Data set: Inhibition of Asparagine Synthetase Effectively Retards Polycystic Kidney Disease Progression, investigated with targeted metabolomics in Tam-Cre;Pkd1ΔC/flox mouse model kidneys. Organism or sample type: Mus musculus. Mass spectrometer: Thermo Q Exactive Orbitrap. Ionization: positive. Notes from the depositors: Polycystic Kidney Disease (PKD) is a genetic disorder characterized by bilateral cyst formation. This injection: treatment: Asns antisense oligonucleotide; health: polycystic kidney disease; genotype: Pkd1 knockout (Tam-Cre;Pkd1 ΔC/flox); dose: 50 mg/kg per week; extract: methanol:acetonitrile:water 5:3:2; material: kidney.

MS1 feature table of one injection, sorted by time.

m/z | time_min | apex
291.378 | 1.43 | 7.5e4
90.008 | 1.43 | 1.0e5
73.532 | 1.44 | 9.6e4
82.537 | 1.45 | 5.6e5
99.014 | 1.45 | 2.5e5
99.056 | 1.45 | 6.8e4
303.071 | 1.46 | 1.5e5
223.064 | 1.46 | 1.1e5
110.522 | 1.46 | 8.0e4
141.959 | 1.47 | 6.4e5
90.008 | 1.48 | 1.1e5
99.014 | 1.52 | 2.2e5
84.045 | 1.53 | 5.3e5
90.009 | 1.53 | 9.5e4
110.522 | 1.53 | 8.4e4
119.528 | 1.53 | 1.0e5
101.096 | 1.54 | 1.4e5
236.939 | 1.54 | 1.9e5
266.884 | 1.54 | 1.8e5
255.376 | 1.54 | 1.2e5
146.081 | 1.56 | 1.4e5
110.522 | 1.56 | 8.5e4
292.376 | 1.57 | 2.5e5
254.949 | 1.57 | 8.4e4
110.522 | 1.57 | 8.4e4
89.507 | 1.58 | 1.6e6
159.962 | 1.58 | 9.5e4
90.008 | 1.58 | 7.6e4
156.966 | 1.60 | 2.4e5
200.972 | 1.60 | 1.9e5
186.993 | 1.60 | 1.5e5
90.008 | 1.60 | 1.0e5
89.507 | 1.61 | 1.6e6
171.993 | 1.61 | 6.0e5
130.967 | 1.61 | 3.9e5
159.969 | 1.61 | 2.8e5
99.014 | 1.61 | 2.2e5
114.972 | 1.61 | 2.9e5
99.512 | 1.61 | 1.6e6
148.977 | 1.61 | 4.2e5
159.965 | 1.63 | 1.4e5
100.014 | 1.64 | 1.2e5
110.522 | 1.64 | 8.5e4
90.008 | 1.64 | 7.7e4
128.951 | 1.66 | 8.3e4
303.884 | 1.67 | 5.7e5
275.889 | 1.67 | 2.8e5
217.003 | 1.67 | 7.2e4
204.967 | 1.68 | 2.1e5
111.020 | 1.69 | 1.2e6
110.522 | 1.69 | 7.9e4
186.956 | 1.69 | 1.6e6
176.972 | 1.69 | 8.6e5
184.961 | 1.69 | 1.0e5
194.118 | 1.70 | 2.5e5
227.103 | 1.70 | 1.0e5
102.128 | 1.70 | 6.7e4
169.977 | 1.70 | 6.7e4
158.027 | 1.70 | 2.0e5
297.144 | 1.70 | 9.5e5
261.798 | 1.71 | 1.2e5
89.507 | 1.71 | 1.6e6
325.174 | 1.71 | 1.9e5
220.118 | 1.72 | 1.2e6
384.115 | 1.72 | 3.5e5
247.167 | 1.72 | 2.7e5
242.100 | 1.72 | 1.7e5
203.139 | 1.72 | 8.1e4
357.705 | 1.72 | 8.1e4
279.091 | 1.72 | 7.5e4
207.065 | 1.72 | 6.9e4
365.192 | 1.72 | 6.5e5
178.123 | 1.72 | 1.6e5
318.191 | 1.72 | 1.4e5
173.078 | 1.72 | 1.1e5
340.641 | 1.72 | 1.1e5
257.161 | 1.72 | 8.0e4
376.208 | 1.72 | 7.7e4
279.134 | 1.72 | 7.6e4
441.546 | 1.73 | 8.3e4
248.095 | 1.73 | 2.1e5
243.183 | 1.73 | 1.6e5
319.136 | 1.73 | 8.0e4
376.124 | 1.74 | 5.9e5
165.055 | 1.74 | 5.0e5
359.097 | 1.74 | 3.5e5
183.065 | 1.74 | 3.0e5
381.079 | 1.74 | 2.8e5
376.159 | 1.74 | 1.3e5
256.850 | 1.74 | 1.2e5
261.650 | 1.74 | 9.2e4
412.009 | 1.74 | 8.0e4
364.708 | 1.74 | 2.3e5
280.166 | 1.74 | 2.2e5
243.134 | 1.74 | 2.1e5
228.069 | 1.74 | 2.1e5
420.846 | 1.74 | 1.8e5
427.722 | 1.74 | 1.8e5
325.139 | 1.74 | 9.7e4
263.684 | 1.74 | 8.6e4
294.137 | 1.74 | 7.2e4
232.154 | 1.75 | 1.5e6
382.077 | 1.75 | 1.1e6
303.802 | 1.75 | 5.6e5
710.078 | 1.75 | 4.1e5
217.105 | 1.75 | 3.2e5
709.935 | 1.75 | 3.1e5
828.089 | 1.75 | 3.1e5
709.792 | 1.75 | 2.9e5
273.144 | 1.75 | 2.8e5
827.922 | 1.75 | 2.3e5
794.580 | 1.75 | 2.0e5
314.674 | 1.75 | 1.8e5
295.126 | 1.75 | 1.5e5
279.083 | 1.75 | 1.1e5
270.134 | 1.75 | 9.3e4
311.160 | 1.75 | 1.4e6
149.956 | 1.75 | 6.7e5
305.087 | 1.75 | 5.0e5
247.129 | 1.75 | 4.6e5
215.091 | 1.75 | 2.8e5
255.084 | 1.75 | 2.2e5
195.123 | 1.75 | 2.2e5
794.413 | 1.75 | 1.7e5
110.522 | 1.75 | 1.3e5
327.069 | 1.75 | 1.2e5
90.008 | 1.75 | 9.9e4
129.055 | 1.75 | 9.5e4
681.356 | 1.75 | 9.3e4
229.155 | 1.75 | 1.1e6
413.142 | 1.75 | 8.5e5
314.092 | 1.75 | 2.3e5
304.175 | 1.75 | 2.0e5
292.153 | 1.75 | 1.4e5
253.118 | 1.75 | 1.3e5
227.983 | 1.75 | 1.2e5
304.150 | 1.76 | 4.2e5
299.160 | 1.76 | 4.0e5
196.060 | 1.76 | 3.1e5
284.207 | 1.76 | 2.2e5
234.040 | 1.76 | 2.1e5
121.029 | 1.76 | 1.5e5
295.165 | 1.76 | 1.4e5
517.476 | 1.76 | 1.2e5
146.118 | 1.76 | 6.9e4
176.074 | 1.76 | 9.3e5
275.110 | 1.76 | 4.9e5
256.175 | 1.76 | 4.7e5
167.045 | 1.76 | 3.9e5
330.082 | 1.76 | 3.0e5
267.134 | 1.76 | 1.5e5
318.166 | 1.76 | 1.3e5
521.608 | 1.76 | 1.0e5
332.182 | 1.76 | 9.8e4
148.958 | 1.76 | 8.6e4
294.101 | 1.76 | 6.6e4
261.144 | 1.77 | 1.5e6
276.158 | 1.77 | 8.1e5
178.134 | 1.77 | 5.3e5
269.150 | 1.77 | 4.1e5
159.092 | 1.77 | 3.5e5
245.150 | 1.77 | 2.9e5
253.128 | 1.77 | 2.7e5
316.175 | 1.77 | 2.1e5
248.095 | 1.77 | 2.0e5
146.060 | 1.77 | 1.9e5
237.123 | 1.77 | 1.6e5
241.104 | 1.77 | 1.3e5
110.522 | 1.77 | 1.3e5
268.082 | 1.77 | 1.2e5
213.123 | 1.77 | 8.9e4
302.886 | 1.77 | 8.1e4
275.160 | 1.77 | 8.1e4
231.170 | 1.77 | 1.6e6
281.113 | 1.77 | 8.0e5
206.048 | 1.77 | 7.5e5
199.988 | 1.77 | 5.7e5
179.070 | 1.77 | 5.7e5
197.081 | 1.77 | 3.4e5
255.134 | 1.77 | 3.2e5
229.118 | 1.77 | 3.1e5
390.139 | 1.77 | 3.0e5
274.111 | 1.77 | 3.0e5
313.139 | 1.77 | 2.8e5
356.960 | 1.77 | 2.7e5
395.095 | 1.77 | 2.0e5
357.968 | 1.77 | 1.6e5
326.087 | 1.77 | 1.5e5
348.070 | 1.77 | 1.4e5
203.091 | 1.77 | 1.2e5
204.123 | 1.77 | 1.2e5
201.111 | 1.77 | 9.0e4
173.081 | 1.77 | 8.9e4
168.066 | 1.77 | 8.8e4
286.140 | 1.77 | 8.4e4
186.112 | 1.77 | 8.1e4
295.129 | 1.78 | 7.8e5
236.055 | 1.78 | 4.3e5
197.128 | 1.78 | 4.2e5
287.160 | 1.78 | 4.0e5
